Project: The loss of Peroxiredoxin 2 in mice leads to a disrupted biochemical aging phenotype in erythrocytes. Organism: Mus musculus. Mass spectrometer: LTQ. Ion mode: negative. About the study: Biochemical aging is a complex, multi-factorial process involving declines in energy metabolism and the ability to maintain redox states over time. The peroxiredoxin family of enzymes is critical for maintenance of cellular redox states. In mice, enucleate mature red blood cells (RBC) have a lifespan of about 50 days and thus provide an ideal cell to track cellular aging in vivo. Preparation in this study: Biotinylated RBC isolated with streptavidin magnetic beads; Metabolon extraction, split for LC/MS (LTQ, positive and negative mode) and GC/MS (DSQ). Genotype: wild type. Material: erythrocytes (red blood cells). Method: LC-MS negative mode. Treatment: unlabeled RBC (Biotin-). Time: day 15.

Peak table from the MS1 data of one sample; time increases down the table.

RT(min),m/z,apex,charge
4.79,331.5,2.7e3,-
4.79,496.4,2.5e3,1
4.79,502.9,2.3e3,-
4.79,858.9,2.1e3,-
4.79,428.0,1.7e3,-
4.79,436.8,1.6e3,-
4.79,491.1,1.6e3,-
4.79,695.7,1.4e3,-
4.79,779.5,1.3e3,-
4.80,365.8,1.8e3,-
4.80,353.6,1.8e3,-
4.80,466.3,1.7e3,-
4.80,431.0,1.7e3,-
4.80,558.2,1.6e3,-
4.80,608.0,1.3e3,-
4.80,721.2,1.3e3,-
4.81,334.6,8.5e3,-
4.81,440.5,6.2e3,1
4.81,418.7,3.1e3,1
4.81,328.9,3.0e3,-
4.81,382.9,2.4e3,-
4.81,487.8,2.1e3,-
4.81,357.6,2.0e3,-
4.81,540.8,1.8e3,-
4.81,384.0,1.5e3,-
4.82,379.9,6.7e3,1
4.82,208.1,3.8e3,-
4.82,381.9,3.5e3,-
4.82,338.7,2.9e3,-
4.82,385.0,2.5e3,-
4.82,616.1,1.7e3,-
4.82,388.9,1.6e3,-
4.82,511.5,1.4e3,-
4.82,268.5,4.9e3,-
4.82,298.5,4.5e3,-
4.82,356.1,2.8e3,-
4.82,482.5,2.5e3,1
4.82,492.7,1.5e3,-
4.83,299.3,9.5e3,-
4.83,250.8,9.4e3,-
4.83,142.2,2.5e3,-
4.83,406.3,2.4e3,-
4.83,414.8,2.3e3,-
4.83,461.0,2.1e3,-
4.83,448.9,1.7e3,-
4.83,402.7,1.6e3,-
4.83,859.9,1.5e3,-
4.83,643.6,1.5e3,-
4.83,488.4,1.4e3,-
4.83,310.4,1.4e3,-
4.84,418.3,5.9e3,-
4.84,495.4,1.7e3,-
4.84,567.9,1.4e3,-
4.84,541.1,1.3e3,-
4.84,752.4,1.3e3,-
4.85,266.4,5.8e3,-
4.85,351.0,2.6e3,-
4.85,348.4,2.3e3,-
4.85,636.9,2.2e3,-
4.85,412.5,2.1e3,-
4.85,423.3,2.1e3,-
4.85,485.7,1.8e3,-
4.85,382.6,1.8e3,-
4.85,366.5,1.6e3,-
4.85,409.6,1.5e3,-
4.85,628.3,1.3e3,-
4.85,546.3,1.3e3,-
4.85,344.5,1.2e4,-
4.85,345.5,1.1e4,1
4.85,343.4,7.6e3,-
4.85,238.1,7.5e3,-
4.85,342.5,4.9e3,-
4.85,407.5,3.2e3,1
4.85,340.5,3.0e3,-
4.85,372.0,2.9e3,-
4.85,156.2,2.6e3,-
4.85,586.3,2.1e3,-
4.85,337.4,2.0e3,-
4.85,564.2,2.0e3,-
4.85,288.2,1.7e3,-
4.85,669.2,1.6e3,1
4.86,326.4,3.6e3,-
4.86,341.4,2.8e3,-
4.86,501.8,2.4e3,-
4.86,348.7,2.2e3,-
4.86,572.4,2.1e3,-
4.86,336.6,2.0e3,-
4.86,555.7,1.9e3,-
4.86,403.8,1.8e3,-
4.86,478.3,1.8e3,-
4.86,360.6,1.8e3,-
4.86,376.1,1.6e3,-
4.86,646.1,1.4e3,-
4.86,388.8,1.4e3,-
4.87,524.2,3.0e3,-
4.87,400.1,2.8e3,-
4.87,438.9,2.3e3,-
4.87,434.1,2.3e3,-
4.87,309.3,2.0e3,-
4.87,338.4,1.6e3,-
